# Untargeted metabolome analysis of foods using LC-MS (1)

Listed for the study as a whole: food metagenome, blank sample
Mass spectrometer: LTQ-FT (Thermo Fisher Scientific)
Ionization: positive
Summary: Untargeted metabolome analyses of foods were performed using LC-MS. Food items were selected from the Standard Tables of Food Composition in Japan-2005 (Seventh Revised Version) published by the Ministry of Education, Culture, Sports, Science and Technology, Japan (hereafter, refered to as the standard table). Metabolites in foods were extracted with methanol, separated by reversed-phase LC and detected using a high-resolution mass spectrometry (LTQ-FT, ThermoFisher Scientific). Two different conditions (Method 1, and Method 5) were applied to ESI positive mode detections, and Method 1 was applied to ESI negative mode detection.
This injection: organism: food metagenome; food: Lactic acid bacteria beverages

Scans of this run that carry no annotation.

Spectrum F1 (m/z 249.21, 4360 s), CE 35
114.8452	43
117.0949	4
151.1523	4
173.0914	100
174.9411	16
193.2309	3
195.0352	4
203.1553	9
231.0914	27
231.9641	5

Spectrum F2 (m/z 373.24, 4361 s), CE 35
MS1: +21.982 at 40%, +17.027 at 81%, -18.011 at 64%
279.1305	14
281.2953	10
285.7146	9
312.1589	6
336.8557	7
340.3409	9
344.9963	7
355.2265	100
357.3289	8
358.2595	6

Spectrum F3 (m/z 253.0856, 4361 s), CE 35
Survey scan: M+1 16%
103.0612	6
151.0587	100
151.9763	4
179.0014	6
195.2302	8
197.1441	5
199.1238	7
216.9874	6
235.1088	26
237.9381	21

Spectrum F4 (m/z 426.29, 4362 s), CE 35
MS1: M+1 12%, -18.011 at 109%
143.0490	29
327.2123	43
331.7385	21
356.2216	29
362.4112	33
373.1486	46
377.8970	21
391.1854	87
398.2495	44
408.2128	100

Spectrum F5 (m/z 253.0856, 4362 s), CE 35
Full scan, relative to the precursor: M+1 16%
129.9940	9
150.9401	100
151.9998	24
155.0962	13
197.0415	7
210.0479	8
225.2446	17
236.0750	44
237.1870	12
238.1704	36

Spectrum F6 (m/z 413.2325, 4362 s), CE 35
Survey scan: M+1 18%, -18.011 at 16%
241.1597	12
265.0788	18
271.0372	15
285.1236	15
291.3471	12
311.3065	10
313.2444	15
339.2789	20
377.3572	17
395.3712	100

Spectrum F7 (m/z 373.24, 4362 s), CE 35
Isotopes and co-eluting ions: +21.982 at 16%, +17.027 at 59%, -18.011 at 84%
243.0569	4
260.8471	4
279.2021	15
281.2197	15
283.1804	5
312.2779	5
313.2730	4
329.1835	4
337.2887	15
355.1841	100

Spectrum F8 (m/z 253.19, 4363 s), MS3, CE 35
129.0889	100
170.5757	94

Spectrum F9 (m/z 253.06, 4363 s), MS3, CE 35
128.9726	19
151.0432	100
185.1228	9
197.1333	63
209.4620	12
238.0316	50

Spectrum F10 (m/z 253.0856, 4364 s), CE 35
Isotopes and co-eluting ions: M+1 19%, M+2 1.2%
129.0192	14
151.0912	100
176.8878	3
179.0204	3
185.0848	4
197.0244	5
217.0731	7
225.1290	14
235.1331	13
238.1497	18

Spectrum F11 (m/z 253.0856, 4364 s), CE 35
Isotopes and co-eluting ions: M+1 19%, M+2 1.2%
129.0045	6
151.0092	100
151.9370	41
154.8860	5
167.9989	7
197.1205	7
225.1779	16
236.2062	8
238.1287	31
239.1489	12

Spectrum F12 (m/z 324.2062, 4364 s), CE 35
268.2685	100

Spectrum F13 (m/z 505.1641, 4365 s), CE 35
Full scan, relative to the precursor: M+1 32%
174.9524	13
223.9669	13
253.0890	100
334.9424	11
375.2789	11
439.9443	19
455.1500	14
483.1400	10
487.1691	46
490.5874	14

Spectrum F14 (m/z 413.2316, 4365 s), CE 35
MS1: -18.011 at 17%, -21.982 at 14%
251.2653	24
285.1313	52
291.3644	23
311.1630	26
339.0220	40
353.1329	26
377.2013	36
394.8548	49
395.4561	100
396.1352	34

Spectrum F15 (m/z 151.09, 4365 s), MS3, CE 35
106.9620	54
123.0770	100

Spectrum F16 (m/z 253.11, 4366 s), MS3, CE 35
150.8776	100

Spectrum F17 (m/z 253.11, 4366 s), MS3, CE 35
151.0300	100
151.9894	5
164.9315	14
167.2641	5
169.1658	10
178.1121	7
185.1479	8
197.0804	6
225.0938	16
238.2614	17

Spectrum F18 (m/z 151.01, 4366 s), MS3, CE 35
94.8583	100
108.8117	26

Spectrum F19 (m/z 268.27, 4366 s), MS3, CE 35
212.1281	100
252.1721	5

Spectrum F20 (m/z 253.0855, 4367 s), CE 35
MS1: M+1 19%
129.0483	8
150.9390	100
151.9344	18
179.1048	5
225.2444	14
226.2552	4
238.1023	19
239.2540	5

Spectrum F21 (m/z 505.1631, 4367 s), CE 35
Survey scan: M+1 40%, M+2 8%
172.1798	5
253.2509	100
287.2879	5
324.7927	3
370.9661	15
417.3268	11
447.1273	2
469.1978	5
471.6979	6

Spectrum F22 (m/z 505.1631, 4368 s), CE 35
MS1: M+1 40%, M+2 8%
253.0424	63
254.0574	100
435.1795	34
460.0279	36
466.3301	10
470.1704	38
474.3111	19
488.3105	49
489.3539	15
497.5011	28

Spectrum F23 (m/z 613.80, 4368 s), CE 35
433.4074	100
442.1588	99
475.2687	86
529.7405	82

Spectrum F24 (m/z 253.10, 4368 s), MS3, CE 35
98.5561	8
123.2666	5
151.0822	100
166.0806	6
167.0610	15
182.9751	4
197.2970	16
225.2999	51
238.1386	28

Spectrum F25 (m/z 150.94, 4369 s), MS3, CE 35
94.8129	59
106.6941	22
123.0384	100

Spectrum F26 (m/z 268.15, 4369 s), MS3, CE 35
212.0628	100
252.1802	4

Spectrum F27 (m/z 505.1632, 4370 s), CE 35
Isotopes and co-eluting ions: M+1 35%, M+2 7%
253.1852	100
460.2918	3
468.6962	3

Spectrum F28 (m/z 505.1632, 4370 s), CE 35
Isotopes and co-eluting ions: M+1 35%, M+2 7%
217.1693	8
253.1685	78
254.0908	100
359.3972	7
373.0368	7
443.3147	10
459.9405	18
487.5220	40
488.3797	9
490.7271	17

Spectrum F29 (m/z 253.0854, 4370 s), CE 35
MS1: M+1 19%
129.1129	9
130.0632	11
151.1104	77
152.0887	100
152.8665	21
198.2489	16
226.0791	23
227.1228	9
237.0721	23
239.1875	47

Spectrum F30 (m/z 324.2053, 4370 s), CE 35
212.1529	3
268.1510	100

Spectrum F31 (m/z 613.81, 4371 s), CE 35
252.0064	29
253.2975	20
260.7984	51
503.2736	69
539.0912	62
549.2672	30
567.2805	40
595.4036	100

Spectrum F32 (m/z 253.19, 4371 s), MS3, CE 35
151.0754	73
197.5223	100

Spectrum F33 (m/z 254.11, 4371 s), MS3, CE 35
105.0529	7
130.1541	18
151.0269	82
152.0163	100
168.0133	17
179.8978	14
186.0999	8
226.0678	13
231.8987	10
239.0440	48

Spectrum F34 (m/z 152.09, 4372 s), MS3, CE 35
113.5311	100

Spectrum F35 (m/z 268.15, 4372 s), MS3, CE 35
212.0420	100
252.2338	5

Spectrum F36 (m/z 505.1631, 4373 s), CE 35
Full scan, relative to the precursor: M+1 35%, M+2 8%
253.1944	100
254.1780	58
319.2901	5
325.9483	3
334.3061	4
361.9251	3
371.2677	3
470.7309	3
487.1933	3
488.0497	8

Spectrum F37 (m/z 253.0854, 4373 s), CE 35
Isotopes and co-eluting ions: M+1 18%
130.0684	10
150.9943	95
151.9859	100
152.9988	30
180.0865	9
198.0676	17
226.1064	20
237.1010	7
239.0754	41
240.1878	25

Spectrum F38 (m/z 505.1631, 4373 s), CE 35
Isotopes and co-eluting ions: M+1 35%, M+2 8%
253.2114	50
254.0504	42
255.1477	38
260.1236	22
403.3372	30
444.0534	34
447.2505	26
457.5002	30
471.1877	29
489.3015	100

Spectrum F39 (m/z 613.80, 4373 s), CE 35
361.3533	47
362.0997	50
432.8588	46
443.3515	36
524.3348	38
538.3393	34
553.5218	78
569.7817	56
582.7391	100
595.3875	41

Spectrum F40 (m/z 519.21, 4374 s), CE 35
359.3409	50
368.3753	55
398.3613	76
406.3044	57
449.1384	52
451.0389	54
469.2438	57
500.1022	100
501.3087	61
502.4335	85

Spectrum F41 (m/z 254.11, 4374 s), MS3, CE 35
129.0970	24
150.9636	100
152.0680	84
153.9607	11
170.2961	11
172.2232	23
186.1210	27
198.0609	9
227.1172	16
239.1261	16

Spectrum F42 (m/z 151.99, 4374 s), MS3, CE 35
95.9834	86
107.9571	100

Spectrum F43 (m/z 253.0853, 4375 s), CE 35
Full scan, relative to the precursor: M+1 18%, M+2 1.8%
128.9834	10
130.0203	7
150.9733	100
151.9573	86
152.9710	15
170.0377	6
197.0302	7
237.1680	11
239.1734	44
240.2444	8

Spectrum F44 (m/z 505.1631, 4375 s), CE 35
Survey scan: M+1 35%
245.9784	27
253.0885	94
254.1729	100
255.1588	67
335.3150	30
340.9755	27
393.1665	28
443.7702	28
487.9365	40
489.6561	37

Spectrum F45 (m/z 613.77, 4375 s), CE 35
253.2137	30
361.0266	60
434.7988	23
567.3983	47
568.1384	26
569.1452	49
571.9716	38
595.0391	100
596.0933	92
604.6868	23

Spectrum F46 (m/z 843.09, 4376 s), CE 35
299.0258	5
355.9270	7
590.3361	100
591.4747	10
806.3087	11
807.4641	10
813.8005	7
820.7482	10
824.5794	10

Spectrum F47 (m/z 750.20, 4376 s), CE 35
454.2662	28
498.2303	31
521.2619	30
623.4907	82
646.1313	18
651.1846	25
666.7128	23
688.3394	26
730.9533	100
732.0922	55

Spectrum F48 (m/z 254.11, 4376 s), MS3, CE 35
119.0179	10
123.0795	6
151.0437	100
152.0664	58
164.2656	9
183.1164	17
186.1248	12
210.9870	15
226.0788	16
239.1782	91

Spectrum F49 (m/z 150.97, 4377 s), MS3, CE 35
107.1311	100

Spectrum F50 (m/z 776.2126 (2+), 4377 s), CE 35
542.4899	26
562.0330	13
597.3351	21
649.8235	46
678.1852	19
680.2823	30
692.0958	21
730.9910	44
758.6641	100
904.3199	34

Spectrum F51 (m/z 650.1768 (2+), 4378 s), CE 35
398.0540	3
524.1032	100
524.7645	16

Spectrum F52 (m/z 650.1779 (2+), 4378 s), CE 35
398.1876	2
524.1365	100

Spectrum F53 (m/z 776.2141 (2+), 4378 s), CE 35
273.0052	31
331.2383	47
443.1603	28
461.4146	28
524.0670	39
649.8448	45
655.3065	100
736.9692	71
757.7629	34
1297.9752	58

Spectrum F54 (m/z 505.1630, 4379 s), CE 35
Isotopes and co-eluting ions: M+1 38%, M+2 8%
253.1508	77
254.1023	100
255.0837	86
293.3483	26
381.2051	46
384.1075	36
412.0220	20
488.8667	69
489.5961	47
498.1976	35

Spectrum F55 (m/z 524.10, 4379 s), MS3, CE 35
398.2238	100

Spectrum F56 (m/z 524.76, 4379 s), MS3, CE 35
398.3000	100
418.2564	4

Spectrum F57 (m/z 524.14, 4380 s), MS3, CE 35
398.1960	100

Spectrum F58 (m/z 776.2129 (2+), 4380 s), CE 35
461.2420	33
506.9545	100
524.0880	79
542.6865	98
568.7321	27
607.8959	40
752.0783	39
758.6828	46
759.3715	66
1046.6895	37

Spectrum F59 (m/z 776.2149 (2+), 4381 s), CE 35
488.0262	66
505.8067	34
522.3475	50
523.9271	76
555.5914	46
649.0384	35
649.6422	100
655.2714	30
757.0217	90
757.9197	51

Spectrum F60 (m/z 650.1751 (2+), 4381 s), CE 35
398.0630	3
524.0804	100
